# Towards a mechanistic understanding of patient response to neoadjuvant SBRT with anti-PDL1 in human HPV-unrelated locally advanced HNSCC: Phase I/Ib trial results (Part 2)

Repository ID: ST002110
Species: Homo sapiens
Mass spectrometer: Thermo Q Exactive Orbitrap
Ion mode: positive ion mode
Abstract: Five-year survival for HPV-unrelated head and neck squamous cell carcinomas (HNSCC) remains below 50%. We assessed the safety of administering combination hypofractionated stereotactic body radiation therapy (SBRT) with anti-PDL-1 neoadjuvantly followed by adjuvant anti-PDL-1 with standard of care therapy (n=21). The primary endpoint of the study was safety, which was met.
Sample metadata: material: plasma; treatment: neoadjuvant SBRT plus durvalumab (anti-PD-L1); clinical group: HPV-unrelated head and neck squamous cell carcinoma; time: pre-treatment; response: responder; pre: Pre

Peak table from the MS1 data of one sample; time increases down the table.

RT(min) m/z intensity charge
1.51 75.935 2.7e4 -
1.52 148.977 9.6e4 -
1.52 290.887 3.5e4 -
1.52 173.983 2.5e4 -
1.52 91.054 2.4e4 -
1.53 241.216 2.7e4 -
1.53 149.060 8.1e4 -
1.53 149.940 7.8e4 -
1.53 210.024 7.7e4 -
1.53 118.065 4.3e4 -
1.53 155.993 4.2e4 -
1.53 101.011 3.8e4 -
1.53 137.079 2.9e4 -
1.53 111.080 2.7e4 -
1.53 160.097 2.6e4 -
1.53 114.066 2.6e4 -
1.54 127.075 6.3e4 -
1.54 99.014 5.3e4 -
1.54 229.055 3.2e4 -
1.54 181.122 2.9e4 -
1.54 238.952 2.5e4 -
1.54 250.147 2.3e4 -
1.54 235.169 2.7e4 -
1.54 195.138 2.3e4 -
1.54 306.891 2.3e4 -
1.54 134.045 2.2e4 -
1.56 101.011 3.4e4 -
1.56 124.097 3.4e4 -
1.56 159.113 3.2e4 -
1.56 153.033 2.7e4 -
1.56 224.076 1.9e5 -
1.56 252.071 1.7e5 -
1.56 125.107 1.4e5 -
1.56 160.133 4.2e4 -
1.56 193.999 3.3e4 -
1.56 159.084 3.0e4 -
1.56 168.123 2.7e4 -
1.56 332.916 2.7e4 -
1.56 222.081 2.4e4 -
1.57 177.952 2.9e5 -
1.57 107.070 2.5e5 -
1.57 182.029 1.9e5 -
1.57 118.978 5.5e4 -
1.57 141.102 4.6e4 -
1.57 97.040 3.6e4 -
1.57 130.123 2.9e4 -
1.57 180.034 2.5e4 -
1.57 134.928 1.1e5 -
1.57 173.117 2.9e4 -
1.57 156.102 2.7e4 -
1.57 339.011 2.6e4 -
1.57 223.080 2.3e4 -
1.58 85.078 2.6e4 -
1.59 157.974 2.3e4 -
1.59 169.997 2.3e4 -
1.59 92.071 3.5e4 -
1.59 114.066 3.1e4 -
1.59 212.944 3.1e4 -
1.60 631.803 3.2e4 -
1.60 99.080 3.0e4 -
1.60 76.076 2.4e4 -
1.61 114.965 2.6e4 -
1.61 211.169 2.5e4 -
1.62 151.075 3.1e4 -
1.62 125.060 3.1e4 -
1.62 213.185 3.0e4 -
1.62 129.091 2.9e4 -
1.62 126.091 2.8e4 -
1.62 215.010 2.1e4 -
1.62 235.169 2.8e4 -
1.62 290.887 2.7e4 -
1.62 112.076 2.6e4 -
1.63 201.972 3.6e4 -
1.63 369.351 3.1e4 -
1.63 159.101 2.7e4 -
1.63 208.191 2.6e4 -
1.63 219.019 2.3e4 -
1.63 192.967 2.3e4 -
1.63 111.080 2.1e4 -
1.63 181.122 2.4e4 -
1.63 75.935 2.2e4 -
1.65 133.530 3.3e4 -
1.65 344.228 2.6e4 -
1.67 99.044 1.1e5 -
1.67 224.128 7.3e4 -
1.67 234.956 2.3e4 -
1.68 133.930 1.2e5 -
1.68 176.972 1.0e5 -
1.68 155.974 6.2e4 -
1.68 156.966 4.3e4 -
1.68 111.055 4.3e4 -
1.68 307.889 4.0e4 -
1.68 252.943 3.4e4 -
1.68 126.055 3.3e4 -
1.68 83.085 3.3e4 -
1.68 198.978 2.7e4 -
1.68 85.028 2.6e4 -
1.68 173.983 2.6e4 -
1.68 171.138 2.6e4 -
1.68 311.895 2.5e4 -
1.68 290.887 2.3e4 -
1.68 88.112 1.4e5 -
1.68 125.071 1.0e5 -
1.68 299.106 3.5e4 -
1.68 289.980 3.0e4 -
1.68 443.986 2.3e4 -
1.70 122.096 3.9e5 -
1.70 186.956 2.2e5 -
1.70 100.513 1.8e5 -
1.70 247.166 1.3e5 -
1.70 129.102 9.2e4 -
1.70 222.112 3.5e4 -
1.70 169.997 3.2e4 -
1.71 140.996 3.9e5 -
1.71 128.951 3.7e5 -
1.71 176.953 3.2e5 -
1.71 349.007 3.0e5 -
1.71 132.957 1.8e5 -
1.71 220.118 1.8e5 -
1.71 324.217 1.5e5 -
1.71 212.149 1.5e5 -
1.71 169.977 1.4e5 -
1.71 240.180 1.2e5 -
1.71 334.911 1.1e5 -
1.71 208.133 1.0e5 -
1.71 227.982 9.3e4 -
1.71 209.102 7.0e4 -
1.71 142.984 6.3e4 -
1.71 127.967 5.9e4 -
1.71 292.887 4.0e4 -
1.71 111.984 1.8e5 -
1.71 231.084 9.8e4 -
1.71 125.964 6.4e4 -
1.71 391.986 5.1e4 -
1.71 182.081 4.8e4 -
1.71 323.885 4.5e4 -
1.71 197.992 4.5e4 -
1.72 191.978 2.4e5 -
1.72 148.953 1.9e5 -
1.72 98.961 1.8e5 -
1.72 232.027 1.6e5 -
1.72 125.972 1.4e5 -
1.72 188.978 1.3e5 -
1.72 100.957 7.7e4 -
1.72 145.979 3.7e5 -
1.72 354.011 3.1e5 -
1.72 137.987 2.8e5 -
1.72 89.060 2.2e5 -
1.72 112.519 2.2e5 -
1.72 133.086 2.1e5 -
1.72 100.967 2.0e5 -
1.72 157.083 1.9e5 -
1.72 147.977 1.9e5 -
1.72 126.091 1.8e5 -
1.72 150.996 1.7e5 -
1.72 180.159 1.4e5 -
1.72 165.983 1.4e5 -
1.72 166.991 1.0e5 -
1.72 168.999 9.5e4 -
1.72 356.009 9.1e4 -
1.72 150.027 8.8e4 -
1.72 219.042 8.7e4 -
1.72 199.999 7.9e4 -
1.72 156.981 7.9e4 -
1.72 310.021 7.1e4 -
1.72 169.122 6.3e4 -
1.73 290.159 3.8e5 -
1.73 206.095 3.4e5 -
1.73 143.072 2.7e5 -
1.73 201.008 2.7e5 -
1.73 297.991 2.7e5 -
1.73 550.098 2.7e5 -
1.73 155.107 2.4e5 -
1.73 177.112 1.8e5 -
1.73 136.112 1.5e5 -
1.73 305.021 1.4e5 -
1.73 165.031 1.1e5 -
1.73 173.130 1.0e5 -
1.73 203.994 8.8e4 -
1.73 115.075 7.1e4 -
1.73 109.101 5.2e4 -
1.73 228.232 4.0e4 -
1.73 95.085 1.4e5 -
1.73 158.084 1.3e5 -
1.73 125.529 1.1e5 -
1.73 175.511 1.1e5 -
1.73 79.498 9.6e4 -
1.73 149.988 9.0e4 -
1.73 195.113 8.8e4 -
1.73 81.521 7.9e4 -
1.73 196.993 7.3e4 -
1.73 204.123 5.7e4 -
1.73 201.976 5.4e4 -
1.73 99.014 5.4e4 -
1.74 89.060 3.9e5 -
1.74 297.154 3.3e5 -
1.74 178.991 2.6e5 -
1.74 179.118 2.5e5 -
1.74 652.339 2.0e5 -
1.74 316.154 2.0e5 -
1.74 242.034 1.8e5 -
1.74 178.949 1.4e5 -
1.74 98.014 1.4e5 -
1.74 167.107 1.2e5 -
1.74 111.039 9.8e4 -
1.74 180.990 8.6e4 -
1.74 331.914 8.1e4 -
1.74 155.994 7.5e4 -
1.74 219.976 7.4e4 -
1.74 224.988 7.2e4 -
1.74 110.060 6.5e4 -
1.74 166.999 6.0e4 -
1.74 70.492 5.9e4 -
1.74 111.968 5.3e4 -
1.74 81.070 5.2e4 -
1.74 133.101 4.8e4 -
1.74 349.183 3.9e5 -
1.74 227.175 2.8e5 -
1.74 143.981 2.4e5 -
1.74 142.991 1.4e5 -
1.74 69.045 1.3e5 -
1.74 224.011 1.1e5 -
1.74 194.118 1.0e5 -
1.74 120.025 9.6e4 -
1.74 112.967 9.6e4 -
1.74 333.914 8.0e4 -
1.74 142.987 7.1e4 -
1.74 151.112 6.2e4 -
1.74 119.014 4.8e4 -
1.75 139.075 1.8e5 -
1.75 372.186 1.5e5 -
1.75 152.995 1.3e5 -
1.75 128.107 1.3e5 -
1.75 143.107 1.2e5 -
1.75 130.522 6.7e4 -
1.75 134.060 6.6e4 -
1.75 190.050 6.0e4 -
1.75 123.080 5.3e4 -
1.76 156.102 3.9e5 -
1.76 135.102 3.3e5 -
1.76 174.112 3.3e5 -
1.76 393.209 3.3e5 -
1.76 218.139 2.2e5 -
1.76 130.159 1.6e5 -
1.76 140.951 1.2e5 -
1.76 200.018 6.4e4 -
1.76 664.158 3.6e5 -
1.76 664.059 3.5e5 -
1.76 737.842 3.4e5 -
1.76 663.858 3.4e5 -
1.76 829.947 3.3e5 -
1.76 184.133 3.2e5 -
1.76 942.954 3.0e5 -
1.76 829.821 2.8e5 -
1.76 112.520 2.4e5 -
1.76 943.154 2.1e5 -
1.76 830.070 2.1e5 -
1.76 176.143 1.2e5 -
1.77 287.100 2.1e5 -
1.77 243.134 1.8e5 -
1.77 85.078 1.8e5 -
1.77 130.050 1.7e5 -
1.77 197.128 1.4e5 -
1.77 567.114 1.0e5 -
1.78 158.118 3.2e5 -
1.78 153.091 2.1e5 -
1.78 171.138 2.0e5 -
1.78 954.374 1.7e5 -
1.78 125.096 1.7e5 -
1.78 98.096 7.2e4 -
1.78 124.112 3.4e5 -
1.78 954.265 1.8e5 -
1.78 185.165 1.6e5 -
1.78 132.035 1.4e5 -
1.78 954.155 8.6e4 -
1.79 310.155 2.7e5 -
1.79 946.543 2.2e5 -
1.79 374.155 2.1e5 -
1.79 946.765 2.1e5 -
1.79 959.495 1.0e5 -
1.79 946.656 2.5e5 -
1.79 286.201 2.0e5 -
1.79 941.150 1.7e5 -
1.79 213.142 1.3e5 -
1.79 946.707 1.2e5 -
1.79 174.185 1.1e5 -
1.80 112.519 3.0e5 -
1.80 946.598 1.9e5 -
1.80 257.168 1.5e5 -
1.80 169.086 7.8e4 -
1.81 184.133 2.8e5 -
1.81 310.201 2.3e5 -
1.81 122.096 2.2e5 -
1.81 221.128 1.6e5 -
1.81 332.243 1.6e5 -
1.81 93.037 8.9e4 -
1.81 99.959 8.8e4 -
1.81 168.999 8.3e4 -
1.81 155.992 7.7e4 -
1.81 180.990 6.8e4 -
1.81 79.498 6.0e4 -
1.81 217.107 5.4e4 -
1.81 239.149 4.4e4 -
1.82 91.505 2.7e5 -
1.82 223.154 2.0e5 -
1.82 114.016 2.0e5 -
1.82 134.060 2.0e5 -
1.82 514.348 1.6e5 -
1.82 202.144 1.5e5 -
1.82 169.122 1.4e5 -
1.82 302.019 1.1e5 -
1.82 141.989 9.1e4 -
1.82 166.991 9.0e4 -
1.82 73.065 8.8e4 -
1.82 211.144 8.5e4 -
1.82 119.014 7.5e4 -
1.82 185.154 6.7e4 -
1.82 354.012 5.7e4 -
1.82 218.978 3.6e5 -
1.82 109.101 3.1e5 -
1.82 173.117 2.8e5 -
1.82 217.191 2.0e5 -
1.82 284.206 1.7e5 -
1.82 299.148 1.0e5 -
1.82 177.102 9.2e4 -
1.82 149.988 9.0e4 -
1.82 86.060 8.8e4 -
1.82 383.982 8.3e4 -
1.82 130.086 8.1e4 -
1.82 209.201 7.7e4 -
1.82 141.091 5.4e4 -
1.82 182.962 5.4e4 -
1.82 176.143 4.9e4 -
1.83 339.227 3.0e5 -
1.83 169.133 1.9e5 -
1.83 299.232 1.3e5 -
1.83 137.096 1.3e5 -
1.83 124.112 1.2e5 -
1.83 142.984 8.5e4 -
1.83 70.492 7.0e4 -
1.83 464.191 6.7e4 -
1.83 183.988 6.1e4 -
1.83 349.018 5.4e4 -
1.83 217.180 5.3e4 -
1.83 391.284 4.9e4 -
1.83 354.041 4.8e4 -
1.83 528.363 3.9e5 1
1.83 270.040 3.3e5 -
1.83 153.993 3.2e5 -
1.83 196.017 3.1e5 -
1.83 183.020 2.9e5 -
1.83 228.007 2.7e5 -
1.83 89.507 2.4e5 -
1.83 160.984 1.9e5 -
1.83 182.022 1.8e5 -
1.83 180.102 1.8e5 -
1.83 550.345 1.7e5 -
1.83 124.956 1.6e5 -
1.83 224.011 1.6e5 -
1.83 138.995 1.5e5 -
1.83 718.279 1.5e5 -
1.83 271.038 1.5e5 -
1.83 69.045 1.4e5 -
1.83 267.042 1.4e5 -
1.83 139.018 1.4e5 -
1.83 521.342 1.3e5 -
1.83 659.374 1.3e5 -
1.83 116.524 1.3e5 -
1.83 143.959 1.1e5 -
1.83 251.185 1.1e5 -
1.83 165.983 9.7e4 -
1.83 178.949 9.7e4 -
1.83 271.237 9.6e4 -
1.83 142.987 9.4e4 -
1.83 342.015 9.0e4 -
1.83 103.050 8.4e4 -
1.83 192.022 8.2e4 -
1.83 175.511 7.6e4 -
1.83 89.008 7.2e4 -
1.83 224.988 6.8e4 -
1.83 190.979 6.5e4 -
1.83 195.122 6.4e4 -
1.83 86.096 6.1e4 -
1.83 184.013 6.0e4 -
1.83 116.107 6.0e4 -
1.83 85.087 5.0e4 -
1.83 326.937 4.9e4 -
1.83 211.132 4.5e4 -
1.83 208.039 4.5e4 -
1.84 105.953 3.2e5 -
1.84 186.149 2.2e5 -
1.84 110.522 2.1e5 -
1.84 109.022 1.9e5 -
1.84 209.013 1.9e5 -
1.84 241.191 1.7e5 -
1.84 200.070 1.6e5 -
1.84 125.529 1.1e5 -
1.84 112.967 8.6e4 -
1.84 151.112 6.3e4 -
1.84 354.285 4.6e4 -
